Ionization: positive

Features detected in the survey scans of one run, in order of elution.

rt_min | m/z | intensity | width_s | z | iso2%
6.69 | 692.460 | 7.4e3 | 4 | - | -
6.69 | 343.225 | 6.9e3 | 4 | - | -
6.70 | 371.274 | 4.3e4 | 4 | 1 | -
6.70 | 350.328 | 3.8e4 | 3 | 1 | -
6.70 | 305.270 | 3.2e4 | 4 | 1 | 7
6.70 | 349.295 | 2.1e4 | 4 | - | -
6.70 | 151.096 | 8.2e3 | 4 | - | -
6.70 | 722.504 | 6.9e3 | 4 | - | -
6.70 | 394.353 | 9.0e3 | 4 | 1 | -
6.70 | 270.605 | 5.4e3 | 4 | - | -
6.71 | 228.233 | 1.5e4 | 3 | - | -
6.71 | 464.703 | 5.8e3 | 3 | - | -
6.72 | 252.136 | 9.3e3 | 3 | 2 | -
6.72 | 678.476 | 9.0e3 | 5 | 1 | -
6.72 | 273.663 | 6.0e3 | 3 | - | -
6.72 | 426.356 | 5.5e3 | 4 | - | -
6.73 | 245.638 | 9.8e3 | 3 | - | -
6.73 | 474.294 | 9.6e3 | 5 | 1 | -
6.73 | 648.431 | 7.6e3 | 3 | 1 | -
6.73 | 506.356 | 1.4e4 | 4 | - | -
6.73 | 245.635 | 9.7e3 | 5 | - | -
6.74 | 634.451 | 1.0e4 | 5 | 1 | -
6.75 | 217.104 | 5.7e3 | 15 | - | -
6.76 | 143.997 | 1.0e4 | 30 | - | -
6.76 | 225.911 | 8.5e3 | 6 | - | -
6.76 | 604.407 | 5.9e3 | 6 | 1 | -
6.76 | 590.425 | 1.2e4 | 5 | 1 | -
6.77 | 128.019 | 5.7e3 | 31 | - | -
6.77 | 494.324 | 1.6e4 | 6 | 1 | -
6.77 | 546.400 | 1.1e4 | 5 | 1 | -
6.77 | 239.966 | 5.3e3 | 25 | - | -
6.78 | 110.009 | 1.2e4 | 31 | - | -
6.78 | 185.115 | 5.7e3 | 30 | - | -
6.79 | 512.309 | 7.2e3 | 4 | 1 | -
6.79 | 534.390 | 6.5e3 | 4 | 1 | -
6.79 | 677.340 | 6.0e3 | 3 | 1 | 19
6.79 | 536.371 | 2.9e4 | 4 | - | -
6.79 | 533.387 | 8.6e3 | 19 | - | -
6.80 | 142.978 | 2.1e4 | 30 | - | -
6.80 | 184.003 | 7.8e3 | 20 | - | -
6.80 | 394.272 | 6.5e3 | 3 | 1 | -
6.80 | 507.328 | 5.8e3 | 4 | - | -
6.81 | 360.363 | 2.0e4 | 3 | 1 | -
6.81 | 502.372 | 7.0e3 | 5 | - | -
6.81 | 463.300 | 5.9e3 | 5 | - | -
6.81 | 644.374 | 5.7e3 | 5 | 1 | -
6.82 | 419.276 | 6.2e3 | 5 | 1 | -
6.83 | 428.584 | 2.4e4 | 3 | 1 | -
6.83 | 450.355 | 1.5e4 | 3 | 1 | -
6.83 | 375.250 | 6.5e3 | 8 | 1 | -
6.84 | 454.330 | 1.2e4 | 2 | - | -
6.84 | 225.914 | 9.2e3 | 6 | - | -
6.84 | 474.294 | 2.0e4 | 3 | 1 | -
6.84 | 245.635 | 1.7e4 | 3 | 2 | -
6.84 | 452.530 | 8.6e3 | 3 | - | -
6.85 | 447.216 | 7.6e3 | 4 | 1 | -
6.85 | 574.385 | 8.3e3 | 5 | 1 | -
6.85 | 324.289 | 6.1e3 | 3 | 1 | -
6.86 | 346.269 | 5.4e3 | 4 | - | -
6.86 | 494.358 | 7.6e3 | 2 | 1 | -
6.86 | 496.372 | 6.5e3 | 3 | - | -
6.87 | 520.277 | 1.1e4 | 3 | 1 | -
6.87 | 523.235 | 5.4e3 | 7 | - | -
6.87 | 313.274 | 7.9e3 | 8 | 1 | -
6.87 | 100.957 | 7.4e3 | 75 | - | -
6.87 | 480.308 | 5.8e3 | 4 | 1 | -
6.88 | 504.304 | 3.1e4 | 4 | 1 | -
6.88 | 260.641 | 2.4e4 | 4 | 2 | -
6.88 | 477.230 | 9.6e3 | 3 | - | -
6.88 | 225.911 | 8.6e3 | 4 | 1 | -
6.88 | 450.288 | 5.3e3 | 11 | - | -
6.89 | 115.964 | 8.3e3 | 63 | - | -
6.89 | 546.355 | 4.8e4 | 3 | 1 | 5
6.89 | 507.264 | 6.4e3 | 7 | - | -
6.90 | 104.108 | 3.7e4 | 4 | - | -
6.90 | 281.666 | 3.4e4 | 3 | 2 | -
6.90 | 282.164 | 9.6e3 | 3 | - | -
6.90 | 608.324 | 8.4e3 | 3 | 1 | -
6.90 | 524.607 | 6.9e3 | 3 | - | -
6.90 | 312.361 | 8.5e3 | 3 | - | -
6.91 | 184.074 | 7.6e3 | 3 | - | -
6.91 | 217.107 | 6.0e3 | 2 | - | -
6.91 | 400.378 | 1.2e4 | 3 | 1 | -
6.92 | 704.576 | 9.3e3 | 18 | - | -
6.93 | 399.770 | 8.9e3 | 28 | - | -
6.94 | 184.002 | 6.6e3 | 4 | - | -
6.94 | 225.914 | 1.0e4 | 7 | - | -
6.94 | 605.547 | 5.9e3 | 25 | - | -
6.96 | 478.329 | 1.4e4 | 5 | 1 | -
6.96 | 98.962 | 1.8e4 | 65 | 1 | -
6.96 | 140.998 | 1.4e4 | 63 | - | -
6.96 | 480.403 | 1.2e4 | 5 | 1 | -
6.96 | 217.104 | 6.1e3 | 6 | - | -
6.97 | 343.288 | 5.5e3 | 15 | - | -
6.97 | 184.986 | 7.6e3 | 30 | - | -
6.97 | 627.534 | 5.6e3 | 31 | - | -
6.98 | 508.336 | 6.1e3 | 3 | - | -
6.98 | 428.335 | 5.8e3 | 4 | - | -
6.98 | 472.361 | 5.5e3 | 21 | - | -
6.99 | 285.241 | 1.3e4 | 1 | 1 | -
6.99 | 387.203 | 5.3e3 | 4 | 1 | -
6.99 | 808.578 | 2.1e4 | 2 | 1 | -
6.99 | 867.543 | 7.6e3 | 4 | 1 | -
6.99 | 441.190 | 6.2e3 | 3 | 1 | -
6.99 | 628.380 | 5.9e3 | 3 | 1 | -
7.00 | 725.554 | 6.2e4 | 2 | 1 | 17
7.00 | 780.545 | 2.6e4 | 2 | 1 | -
7.00 | 448.290 | 1.3e4 | 2 | - | -
7.00 | 572.367 | 1.1e4 | 2 | - | -
7.00 | 867.536 | 9.4e3 | 3 | 1 | -
7.00 | 806.564 | 8.9e3 | 2 | 1 | -
7.00 | 754.536 | 8.7e3 | 3 | - | -
7.00 | 588.256 | 7.6e3 | 3 | - | -
7.00 | 583.266 | 7.4e3 | 4 | - | -
7.00 | 411.764 | 6.2e3 | 3 | - | -
7.00 | 269.643 | 2.6e4 | 4 | 2 | -
7.00 | 518.255 | 1.4e4 | 5 | - | -
7.00 | 550.384 | 1.2e4 | 4 | 1 | -
7.00 | 529.253 | 7.4e3 | 3 | 2 | -
7.00 | 512.281 | 7.1e3 | 4 | 2 | -
7.00 | 302.614 | 6.4e3 | 4 | - | -
7.01 | 279.093 | 4.7e4 | 1 | 1 | -
7.01 | 338.340 | 8.7e3 | 1 | - | -
7.02 | 504.535 | 3.1e4 | 3 | - | -
7.02 | 538.244 | 3.1e4 | 4 | 1 | 39
7.02 | 566.276 | 1.8e4 | 3 | 1 | -
7.02 | 493.808 | 1.0e4 | 3 | 2 | -
7.02 | 760.930 | 8.5e3 | 3 | 2 | -
7.02 | 958.542 | 5.5e3 | 3 | - | -
7.02 | 370.370 | 5.4e3 | 6 | 1 | -
7.02 | 461.265 | 4.5e4 | 4 | 1 | 6
7.02 | 483.837 | 4.4e4 | 3 | - | -
7.02 | 310.311 | 4.3e4 | 4 | - | -
7.02 | 963.633 | 4.2e4 | 3 | 1 | 12
7.02 | 464.535 | 2.4e4 | 3 | - | -
7.02 | 273.163 | 1.9e4 | 4 | - | -
7.02 | 483.947 | 1.8e4 | 3 | - | -
7.02 | 985.610 | 1.5e4 | 3 | 1 | 26
7.02 | 760.924 | 7.3e3 | 3 | 2 | -
7.02 | 271.980 | 6.5e3 | 4 | - | -
7.02 | 502.795 | 5.6e3 | 3 | - | -
7.02 | 279.612 | 5.3e3 | 4 | - | -
7.03 | 500.244 | 1.2e4 | 4 | - | -
7.03 | 421.270 | 1.1e4 | 4 | 1 | -
7.03 | 290.138 | 8.8e3 | 5 | - | -
7.03 | 459.218 | 6.3e3 | 5 | - | -
7.03 | 290.143 | 8.3e3 | 6 | - | -
7.03 | 781.950 | 7.4e3 | 3 | 2 | -
7.03 | 442.388 | 6.1e3 | 4 | 1 | -
7.04 | 514.333 | 2.6e4 | 3 | 2 | -
7.04 | 531.307 | 1.4e4 | 3 | 2 | -
7.04 | 541.292 | 1.1e4 | 3 | 2 | -
7.04 | 500.799 | 7.0e3 | 4 | - | -
7.04 | 533.306 | 7.8e3 | 3 | 2 | -
7.04 | 274.171 | 6.1e3 | 3 | - | -
7.05 | 526.042 | 6.0e4 | 3 | - | -
7.05 | 627.470 | 3.4e4 | 2 | 1 | 6
7.05 | 526.177 | 2.7e4 | 3 | - | -
7.05 | 273.670 | 1.4e4 | 3 | 2 | -
7.05 | 294.186 | 1.4e4 | 3 | - | -
7.05 | 311.163 | 9.3e3 | 4 | - | -
7.05 | 528.847 | 8.8e3 | 2 | - | -
7.05 | 794.995 | 5.8e3 | 4 | 2 | -
7.05 | 282.673 | 2.7e4 | 4 | - | -
7.05 | 184.073 | 1.8e4 | 4 | - | -
7.05 | 530.375 | 1.3e4 | 4 | - | -
7.05 | 291.646 | 8.0e3 | 3 | 2 | -
7.05 | 839.518 | 6.5e3 | 3 | 2 | -
7.05 | 177.957 | 5.3e3 | 7 | - | -
7.06 | 546.779 | 2.8e4 | 4 | - | -
7.06 | 552.330 | 1.7e4 | 3 | 2 | -
7.06 | 805.019 | 1.5e4 | 3 | 2 | -
7.06 | 535.857 | 1.5e4 | 3 | 1 | -
7.06 | 535.358 | 1.3e4 | 3 | 1 | -
7.06 | 592.346 | 1.1e4 | 4 | 1 | 21
7.06 | 808.026 | 9.7e3 | 3 | 1 | -
7.06 | 294.691 | 6.5e3 | 4 | - | -
7.06 | 646.276 | 1.9e4 | 5 | 1 | 21
7.06 | 554.334 | 1.1e4 | 3 | 2 | -
7.06 | 546.899 | 7.5e3 | 2 | - | -
7.07 | 290.664 | 3.0e4 | 5 | 2 | -
7.07 | 625.311 | 1.4e4 | 4 | - | -
7.07 | 626.301 | 9.2e3 | 5 | 1 | 25
7.07 | 600.405 | 9.2e3 | 3 | 1 | -
7.07 | 614.336 | 8.4e3 | 4 | 1 | -
7.07 | 303.194 | 7.8e3 | 3 | 2 | -
7.07 | 332.628 | 7.2e3 | 3 | 2 | -
7.07 | 631.329 | 2.6e4 | 5 | 1 | -
7.07 | 323.639 | 1.4e4 | 5 | 1 | -
7.07 | 315.649 | 6.5e3 | 5 | 2 | -
7.09 | 234.040 | 5.9e3 | 14 | - | -
7.10 | 429.319 | 6.0e3 | 3 | - | -
7.11 | 273.650 | 1.2e4 | 3 | - | -
7.11 | 385.294 | 5.7e3 | 4 | - | -
7.11 | 214.916 | 8.5e3 | 7 | - | -
7.11 | 441.297 | 6.9e3 | 3 | - | -
7.12 | 530.321 | 2.9e4 | 4 | 1 | -
7.12 | 503.241 | 7.2e3 | 4 | - | -
7.13 | 367.320 | 1.1e4 | 4 | 1 | -
7.13 | 665.462 | 6.1e3 | 17 | - | -
7.13 | 531.319 | 6.0e3 | 4 | - | -
7.14 | 237.219 | 1.1e4 | 2 | - | -
7.14 | 425.266 | 3.8e4 | 3 | 1 | -
7.14 | 488.358 | 2.0e4 | 6 | - | -
7.14 | 403.283 | 2.0e4 | 3 | 1 | -
7.14 | 311.255 | 1.6e4 | 4 | 1 | -
7.14 | 184.111 | 1.2e4 | 3 | 2 | -
7.14 | 413.220 | 1.1e4 | 3 | 1 | 15
7.14 | 221.120 | 6.7e3 | 3 | - | -
7.14 | 167.013 | 5.7e3 | 8 | - | -
7.15 | 294.670 | 3.5e4 | 4 | 2 | -
7.15 | 550.627 | 1.9e4 | 3 | - | -
7.15 | 329.269 | 9.1e3 | 4 | 1 | -
7.15 | 634.338 | 8.2e3 | 4 | 1 | -
7.15 | 665.469 | 6.1e3 | 2 | - | -
7.15 | 344.263 | 5.5e3 | 3 | 1 | -
7.15 | 706.527 | 5.9e3 | 2 | - | -
7.16 | 475.281 | 7.2e3 | 6 | - | -
7.16 | 339.289 | 8.2e3 | 13 | 1 | -
7.16 | 234.040 | 6.4e3 | 7 | - | -
7.16 | 261.130 | 5.4e3 | 6 | - | -
7.19 | 341.180 | 4.2e4 | 3 | 1 | -
7.20 | 285.221 | 1.5e4 | 4 | 1 | -
7.20 | 388.394 | 7.2e3 | 3 | 1 | -
7.20 | 325.202 | 7.1e3 | 3 | 1 | 35
7.20 | 780.548 | 3.7e4 | 6 | 1 | -
7.20 | 808.579 | 3.1e4 | 7 | 1 | -
7.20 | 359.151 | 1.1e4 | 4 | 1 | -
7.20 | 267.210 | 5.7e3 | 3 | - | -
7.21 | 867.540 | 1.2e4 | 6 | 1 | 12
7.21 | 754.533 | 1.1e4 | 7 | 1 | -
7.21 | 567.270 | 7.4e3 | 4 | - | -
7.21 | 484.250 | 1.4e4 | 5 | - | -
7.21 | 810.591 | 1.4e4 | 10 | - | -
7.21 | 806.564 | 1.2e4 | 7 | 1 | -
7.21 | 534.302 | 9.3e3 | 5 | 1 | -
7.21 | 261.643 | 8.0e3 | 3 | - | -
7.21 | 300.289 | 6.3e3 | 3 | - | -
7.22 | 461.236 | 5.9e4 | 4 | 1 | -
7.22 | 467.830 | 5.3e4 | 3 | - | -
7.22 | 522.249 | 2.7e4 | 4 | 1 | 45
7.22 | 312.326 | 2.6e4 | 4 | 1 | -
7.22 | 488.537 | 2.1e4 | 3 | - | -
7.22 | 969.593 | 2.0e4 | 3 | 1 | 27
7.22 | 392.292 | 1.4e4 | 4 | 1 | -
7.22 | 450.331 | 1.4e4 | 4 | - | -
7.22 | 931.647 | 1.3e4 | 3 | 1 | 23
7.22 | 477.313 | 1.2e4 | 3 | 2 | -
7.22 | 265.166 | 8.4e3 | 4 | - | -
7.22 | 244.651 | 7.6e3 | 4 | - | -
7.22 | 469.116 | 7.3e3 | 2 | - | -
7.22 | 953.616 | 6.6e3 | 3 | 1 | 37
7.22 | 471.832 | 5.9e3 | 2 | - | -
7.22 | 987.569 | 5.6e3 | 4 | 1 | 65
7.22 | 445.269 | 3.5e4 | 4 | 1 | 12
7.22 | 448.318 | 2.5e4 | 4 | - | -
7.22 | 467.938 | 1.8e4 | 4 | - | -
7.22 | 253.652 | 1.6e4 | 3 | 2 | -
7.22 | 751.393 | 9.0e3 | 4 | - | -
7.22 | 502.260 | 8.6e3 | 5 | 1 | -
7.22 | 463.255 | 8.6e3 | 5 | - | -
7.22 | 478.327 | 8.3e3 | 23 | 2 | -
7.22 | 506.297 | 7.5e3 | 3 | - | -
7.22 | 987.560 | 5.5e3 | 4 | 1 | 66
7.22 | 975.606 | 5.4e3 | 3 | - | -
7.23 | 282.140 | 6.3e3 | 3 | - | -
7.23 | 423.288 | 6.0e3 | 3 | 1 | -
7.23 | 429.779 | 5.6e3 | 3 | - | -
7.24 | 283.141 | 6.3e3 | 4 | - | -
7.24 | 273.663 | 6.3e3 | 3 | - | -
7.24 | 530.359 | 5.1e4 | 3 | 1 | -
7.24 | 798.538 | 6.9e3 | 7 | - | -
7.24 | 274.171 | 5.2e3 | 3 | - | -
7.25 | 274.673 | 1.1e4 | 5 | - | -
7.25 | 733.403 | 9.6e3 | 3 | 1 | -
7.25 | 379.285 | 1.6e4 | 3 | 1 | -
7.25 | 401.266 | 1.0e4 | 3 | 1 | -
7.25 | 354.291 | 6.1e3 | 13 | - | -
7.25 | 209.119 | 5.7e3 | 4 | - | -
7.26 | 282.635 | 1.6e4 | 5 | - | -
7.26 | 445.119 | 8.7e3 | 3 | 1 | 30
7.27 | 548.293 | 4.5e4 | 10 | - | -
7.27 | 485.112 | 3.5e4 | 3 | 1 | 24
7.27 | 104.107 | 1.6e4 | 6 | - | -
7.27 | 564.261 | 1.4e4 | 8 | 1 | -
7.27 | 496.341 | 6.7e3 | 5 | - | -
7.28 | 279.233 | 5.5e4 | 5 | 1 | -
7.28 | 317.178 | 1.4e4 | 3 | 1 | -
7.28 | 335.152 | 7.3e3 | 7 | - | -
7.28 | 538.384 | 5.9e3 | 3 | 1 | -
7.28 | 341.303 | 2.6e4 | 10 | 1 | -
7.28 | 197.173 | 1.6e4 | 59 | - | -
7.28 | 549.300 | 1.0e4 | 11 | - | -
7.29 | 340.392 | 1.1e4 | 3 | - | -
7.29 | 125.085 | 9.4e3 | 15 | - | -
7.29 | 605.545 | 7.4e3 | 6 | - | -
7.30 | 265.650 | 5.5e3 | 4 | - | -
7.30 | 508.302 | 2.2e4 | 6 | - | -
7.30 | 751.409 | 1.1e4 | 3 | 1 | -
7.31 | 514.325 | 2.6e4 | 4 | 1 | -
7.32 | 534.389 | 6.7e3 | 3 | - | -
7.32 | 337.275 | 5.4e4 | 4 | 1 | 10
7.32 | 377.265 | 5.4e4 | 3 | 1 | 4
7.32 | 263.237 | 5.4e4 | 3 | 1 | -
7.32 | 197.121 | 3.9e4 | 3 | 2 | -
7.32 | 245.227 | 3.0e4 | 3 | 1 | -
7.32 | 439.235 | 2.5e4 | 3 | 1 | -
7.32 | 355.284 | 2.5e4 | 4 | 1 | -
7.32 | 650.437 | 8.5e3 | 4 | 1 | -
7.32 | 189.130 | 7.1e3 | 4 | - | -
7.32 | 440.236 | 6.0e3 | 4 | - | -
7.32 | 788.608 | 5.9e3 | 4 | - | -
7.33 | 319.194 | 8.9e3 | 3 | 1 | -
7.33 | 374.259 | 8.5e3 | 3 | 2 | -
7.33 | 423.258 | 5.6e3 | 4 | - | -
7.33 | 206.106 | 5.3e3 | 4 | 2 | -
7.33 | 536.406 | 1.3e4 | 4 | - | -
7.34 | 427.298 | 7.5e3 | 7 | - | -
7.35 | 149.082 | 5.5e3 | 29 | - | -
7.36 | 344.263 | 6.6e3 | 5 | 1 | -
7.36 | 326.305 | 9.5e3 | 5 | 1 | -
7.36 | 605.551 | 7.4e3 | 15 | - | -
7.36 | 225.911 | 7.1e3 | 13 | - | -
7.36 | 142.984 | 6.8e3 | 3 | - | -
7.37 | 428.333 | 7.2e3 | 27 | - | -
7.38 | 184.986 | 8.2e3 | 19 | - | -
7.38 | 142.979 | 7.9e3 | 17 | - | -
7.39 | 361.235 | 1.5e4 | 18 | 1 | -
7.39 | 217.104 | 8.4e3 | 9 | - | -
7.39 | 143.958 | 7.6e3 | 29 | - | -
7.39 | 234.040 | 7.3e3 | 10 | - | -
7.39 | 472.360 | 5.9e3 | 19 | 1 | -
7.40 | 496.338 | 1.3e4 | 4 | 1 | -
7.40 | 125.087 | 1.1e4 | 5 | - | -
7.40 | 735.416 | 2.5e4 | 3 | 1 | 11
7.40 | 185.115 | 5.8e3 | 30 | - | -
7.41 | 125.083 | 1.0e4 | 4 | - | -
7.41 | 371.265 | 1.0e4 | 21 | 1 | -
7.41 | 494.354 | 8.0e3 | 2 | 1 | -
7.41 | 605.545 | 7.2e3 | 7 | - | -
7.41 | 746.574 | 5.8e3 | 3 | - | -
7.42 | 399.769 | 7.8e3 | 23 | - | -
7.42 | 538.384 | 1.9e4 | 4 | 1 | -
7.43 | 603.537 | 6.3e3 | 1 | - | -
7.44 | 560.372 | 7.7e3 | 3 | - | -
7.45 | 536.406 | 6.0e3 | 4 | - | -
7.46 | 518.359 | 2.7e4 | 4 | 1 | 9
7.46 | 351.218 | 2.6e4 | 3 | 1 | 15
7.46 | 293.226 | 1.6e4 | 3 | 1 | -
7.46 | 806.563 | 1.5e4 | 4 | 1 | -
7.46 | 329.575 | 1.5e4 | 2 | - | -
7.46 | 435.180 | 8.0e3 | 4 | 1 | -
7.46 | 735.391 | 6.8e3 | 2 | 1 | 39
7.46 | 768.575 | 6.1e3 | 7 | - | -
7.46 | 717.414 | 6.0e3 | 3 | 1 | -
7.46 | 389.174 | 5.4e3 | 4 | - | -
7.46 | 269.227 | 5.3e3 | 4 | - | -
7.46 | 383.166 | 1.2e4 | 4 | 1 | -
7.46 | 234.040 | 8.2e3 | 3 | - | -
7.46 | 746.584 | 7.4e3 | 4 | - | -
7.46 | 259.170 | 6.3e3 | 2 | - | -
7.46 | 450.297 | 6.0e3 | 3 | - | -
7.46 | 269.224 | 5.8e3 | 3 | - | -
7.46 | 247.167 | 5.6e3 | 4 | - | -
7.47 | 480.344 | 1.9e4 | 5 | 1 | -
7.48 | 562.420 | 8.4e3 | 4 | 1 | -
7.49 | 679.418 | 5.8e3 | 3 | 1 | -
7.49 | 229.142 | 5.8e3 | 8 | - | -
7.50 | 256.263 | 1.9e4 | 4 | - | -
7.50 | 341.301 | 6.2e3 | 9 | - | -
7.50 | 343.286 | 1.6e4 | 18 | - | -
7.51 | 310.310 | 7.8e3 | 5 | - | -
7.51 | 214.090 | 4.5e4 | 99 | 1 | 6
7.52 | 381.298 | 6.4e3 | 3 | - | -
7.52 | 378.296 | 6.0e3 | 7 | - | -
7.53 | 219.210 | 2.4e4 | 4 | - | -
7.53 | 311.150 | 1.9e4 | 2 | 1 | 38
7.53 | 352.177 | 1.7e4 | 3 | 1 | 39
7.53 | 484.435 | 1.5e4 | 3 | 1 | -
7.53 | 334.205 | 7.0e3 | 3 | - | -
7.54 | 255.232 | 8.2e3 | 3 | - | -
7.54 | 318.227 | 7.6e3 | 2 | 1 | -
7.54 | 293.177 | 6.7e3 | 3 | - | -
7.55 | 510.451 | 1.1e4 | 4 | 1 | -
7.55 | 796.546 | 7.3e3 | 2 | 1 | -
7.55 | 742.776 | 7.0e3 | 2 | - | -
7.55 | 455.183 | 2.8e4 | 3 | 1 | -
7.55 | 368.198 | 2.4e4 | 3 | 2 | -
7.55 | 753.358 | 8.9e3 | 3 | 1 | -
7.55 | 378.181 | 7.1e3 | 3 | 2 | -
7.56 | 714.737 | 2.3e4 | 2 | 1 | -
7.56 | 159.076 | 1.7e4 | 3 | - | -
7.56 | 377.185 | 1.7e4 | 3 | 2 | -
7.56 | 473.413 | 1.6e4 | 2 | - | -
7.56 | 804.396 | 1.1e4 | 3 | 1 | 13
7.56 | 325.138 | 8.6e3 | 3 | 1 | -
7.56 | 529.252 | 7.2e3 | 3 | 1 | -
7.56 | 360.211 | 5.9e3 | 2 | 2 | -
7.56 | 721.218 | 2.8e4 | 2 | - | -
7.56 | 735.670 | 1.8e4 | 3 | - | -
